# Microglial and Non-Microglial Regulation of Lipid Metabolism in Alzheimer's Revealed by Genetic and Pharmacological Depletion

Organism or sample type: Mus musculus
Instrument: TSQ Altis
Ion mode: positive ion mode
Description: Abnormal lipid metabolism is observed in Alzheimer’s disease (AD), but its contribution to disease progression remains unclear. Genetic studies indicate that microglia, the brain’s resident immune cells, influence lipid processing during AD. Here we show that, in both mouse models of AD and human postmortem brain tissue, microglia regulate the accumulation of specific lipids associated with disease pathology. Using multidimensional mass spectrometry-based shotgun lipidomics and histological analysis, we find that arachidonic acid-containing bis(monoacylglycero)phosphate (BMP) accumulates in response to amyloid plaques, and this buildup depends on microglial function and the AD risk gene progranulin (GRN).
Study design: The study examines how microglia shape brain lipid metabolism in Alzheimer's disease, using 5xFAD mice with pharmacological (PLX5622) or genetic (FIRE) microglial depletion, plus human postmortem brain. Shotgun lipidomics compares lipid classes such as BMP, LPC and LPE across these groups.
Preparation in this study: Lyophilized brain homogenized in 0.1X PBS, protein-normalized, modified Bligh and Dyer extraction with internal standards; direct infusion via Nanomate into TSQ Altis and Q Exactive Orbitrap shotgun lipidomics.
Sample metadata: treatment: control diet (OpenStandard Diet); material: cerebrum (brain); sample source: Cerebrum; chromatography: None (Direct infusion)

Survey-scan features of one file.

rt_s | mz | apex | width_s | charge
575 | 995.7 | 2.2e5 | 179 | -
575 | 602.5 | 2.0e5 | 21 | -
575 | 555.1 | 1.5e5 | 14 | -
577 | 487.3 | 2.1e5 | 59 | -
577 | 966.1 | 2.1e5 | 30 | -
577 | 396.2 | 1.8e5 | 60 | -
577 | 597.3 | 1.7e5 | 165 | -
577 | 552.4 | 1.6e5 | 8 | -
578 | 624.8 | 2.4e5 | 20 | -
578 | 479.3 | 2.3e5 | 60 | -
578 | 955.8 | 2.1e5 | 9 | -
578 | 619.0 | 2.1e5 | 180 | -
578 | 649.2 | 1.6e5 | 10 | -
579 | 958.3 | 2.0e5 | 17 | -
579 | 606.5 | 1.8e5 | 17 | -
579 | 567.0 | 1.6e5 | 12 | -
579 | 424.1 | 1.3e5 | 7 | -
579 | 356.2 | 1.1e5 | 9 | -
580 | 951.3 | 2.2e5 | 150 | -
580 | 967.4 | 2.1e5 | 164 | -
580 | 973.1 | 1.9e5 | 14 | -
582 | 566.3 | 2.3e5 | 10 | -
582 | 593.0 | 2.0e5 | 18 | -
582 | 887.3 | 2.0e5 | 7 | -
582 | 662.4 | 1.9e5 | 13 | -
582 | 483.2 | 1.9e5 | 60 | -
582 | 398.2 | 1.7e5 | 60 | -
582 | 590.4 | 1.7e5 | 10 | -
582 | 493.2 | 1.5e5 | 26 | -
582 | 462.3 | 1.4e5 | 22 | -
582 | 610.7 | 1.2e5 | 12 | -
583 | 993.9 | 2.2e5 | 16 | -
583 | 678.0 | 2.2e5 | 27 | -
583 | 634.8 | 1.9e5 | 31 | -
583 | 932.9 | 1.9e5 | 12 | -
583 | 392.2 | 1.7e5 | 18 | -
583 | 909.1 | 1.7e5 | 21 | -
583 | 448.2 | 1.5e5 | 60 | -
584 | 919.7 | 2.3e5 | 35 | -
584 | 952.2 | 2.1e5 | 13 | -
584 | 472.3 | 1.6e5 | 44 | -
584 | 570.4 | 1.6e5 | 7 | -
584 | 665.7 | 1.5e5 | 9 | -
584 | 482.3 | 1.5e5 | 21 | -
584 | 352.2 | 1.4e5 | 20 | -
586 | 648.4 | 2.4e5 | 169 | -
586 | 941.4 | 2.2e5 | 16 | -
586 | 353.1 | 2.2e5 | 60 | -
586 | 431.2 | 2.0e5 | 60 | -
586 | 485.2 | 1.5e5 | 30 | -
587 | 601.1 | 2.3e5 | 10 | -
587 | 961.6 | 2.3e5 | 13 | -
587 | 969.0 | 2.2e5 | 9 | -
587 | 994.8 | 2.2e5 | 23 | -
587 | 956.9 | 2.1e5 | 150 | -
587 | 954.7 | 2.1e5 | 17 | -
587 | 996.9 | 1.9e5 | 12 | -
587 | 523.2 | 1.7e5 | 20 | -
587 | 595.7 | 1.7e5 | 10 | -
587 | 661.0 | 1.5e5 | 10 | -
587 | 616.5 | 1.5e5 | 16 | -
587 | 542.2 | 1.5e5 | 12 | -
587 | 581.3 | 1.3e5 | 14 | -
588 | 604.4 | 2.3e5 | 330 | -
588 | 957.7 | 2.3e5 | 167 | -
588 | 643.1 | 1.8e5 | 151 | -
588 | 643.5 | 1.7e5 | 13 | -
590 | 930.9 | 2.4e5 | 185 | -
590 | 678.7 | 2.3e5 | 10 | -
590 | 937.0 | 2.2e5 | 44 | 1
590 | 955.7 | 2.1e5 | 10 | -
590 | 596.4 | 2.1e5 | 30 | -
590 | 703.2 | 2.1e5 | 148 | -
590 | 965.1 | 1.9e5 | 16 | -
590 | 657.6 | 1.5e5 | 8 | -
590 | 588.4 | 1.5e5 | 14 | -
591 | 887.6 | 2.4e5 | 167 | -
591 | 905.6 | 2.3e5 | 178 | 1
591 | 958.8 | 2.2e5 | 25 | -
591 | 437.1 | 2.2e5 | 60 | -
591 | 558.4 | 2.2e5 | 150 | -
591 | 932.3 | 2.0e5 | 148 | -
591 | 919.1 | 1.9e5 | 12 | -
591 | 642.1 | 1.5e5 | 148 | -
591 | 486.2 | 1.4e5 | 14 | -
591 | 544.2 | 1.4e5 | 169 | -
592 | 873.0 | 2.3e5 | 13 | -
592 | 951.8 | 2.2e5 | 183 | -
592 | 508.5 | 2.0e5 | 134 | -
592 | 672.1 | 1.9e5 | 164 | -
592 | 511.3 | 1.3e5 | 8 | -
593 | 880.2 | 2.3e5 | 10 | -
593 | 936.4 | 2.2e5 | 148 | -
593 | 602.3 | 2.1e5 | 164 | -
593 | 429.2 | 1.6e5 | 10 | -
593 | 619.9 | 1.5e5 | 10 | -
595 | 997.6 | 2.3e5 | 317 | -
595 | 883.2 | 2.3e5 | 130 | -
595 | 572.7 | 2.3e5 | 131 | -
595 | 987.6 | 2.1e5 | 160 | -
